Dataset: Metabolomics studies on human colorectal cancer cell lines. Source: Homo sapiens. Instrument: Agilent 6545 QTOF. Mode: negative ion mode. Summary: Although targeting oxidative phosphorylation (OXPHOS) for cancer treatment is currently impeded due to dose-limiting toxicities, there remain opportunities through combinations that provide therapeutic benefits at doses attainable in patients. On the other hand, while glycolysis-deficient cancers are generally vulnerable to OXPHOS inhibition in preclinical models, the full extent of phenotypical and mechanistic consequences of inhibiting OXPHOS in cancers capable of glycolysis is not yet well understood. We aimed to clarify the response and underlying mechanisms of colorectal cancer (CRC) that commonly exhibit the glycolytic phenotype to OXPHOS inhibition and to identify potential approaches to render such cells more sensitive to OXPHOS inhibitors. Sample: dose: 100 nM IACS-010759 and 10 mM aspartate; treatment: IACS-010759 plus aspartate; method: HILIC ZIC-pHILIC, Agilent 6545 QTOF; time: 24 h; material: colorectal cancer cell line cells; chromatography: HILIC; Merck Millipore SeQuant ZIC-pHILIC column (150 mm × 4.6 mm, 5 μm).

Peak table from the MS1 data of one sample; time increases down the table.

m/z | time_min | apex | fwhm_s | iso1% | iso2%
111.001 | 16.27 | 2.3e3 | 45 | - | -
233.039 | 16.28 | 2.8e3 | 53 | - | -
95.992 | 16.29 | 5.2e3 | 103 | - | -
326.030 | 16.29 | 3.6e3 | 17 | - | -
60.019 | 16.29 | 2.2e3 | 124 | - | -
115.934 | 16.29 | 2.0e3 | 16 | - | -
298.988 | 16.29 | 2.0e3 | 8 | - | -
259.109 | 16.30 | 4.0e3 | 8 | - | -
189.033 | 16.30 | 3.4e3 | 9 | - | -
115.921 | 16.30 | 3.4e3 | 22 | - | -
131.060 | 16.30 | 3.2e3 | 10 | - | -
140.033 | 16.30 | 2.8e3 | 12 | - | -
561.875 | 16.30 | 2.7e3 | 48 | - | -
373.081 | 16.30 | 2.6e3 | 17 | - | -
200.055 | 16.30 | 2.5e3 | 21 | - | -
471.104 | 16.30 | 2.4e3 | 22 | - | -
370.015 | 16.30 | 2.0e3 | 11 | - | -
259.089 | 16.32 | 7.4e3 | 9 | - | -
166.023 | 16.32 | 6.8e3 | 16 | - | -
179.072 | 16.32 | 5.3e3 | 9 | - | -
340.074 | 16.32 | 2.0e3 | 18 | - | -
131.046 | 16.33 | 5.0e3 | 16 | - | -
174.076 | 16.33 | 3.5e3 | 22 | - | -
166.069 | 16.33 | 2.7e3 | 9 | - | -
77.040 | 16.33 | 2.4e3 | 17 | - | -
430.155 | 16.33 | 2.2e3 | 14 | - | -
215.089 | 16.33 | 2.2e3 | 13 | - | -
311.188 | 16.33 | 2.1e3 | 30 | - | -
494.992 | 16.34 | 2.3e3 | 11 | - | -
242.051 | 16.35 | 9.7e3 | 17 | 18 | -
113.025 | 16.35 | 8.2e3 | 42 | - | -
173.045 | 16.35 | 8.0e3 | 24 | - | -
89.038 | 16.35 | 5.7e3 | 37 | - | -
374.093 | 16.35 | 3.6e3 | 19 | - | -
416.110 | 16.35 | 2.8e3 | 8 | - | -
196.028 | 16.35 | 2.7e3 | 18 | - | -
326.051 | 16.35 | 2.3e3 | 11 | - | -
325.204 | 16.35 | 2.2e3 | 26 | - | -
233.020 | 16.36 | 4.7e3 | 57 | - | -
116.929 | 16.36 | 2.0e3 | 23 | - | -
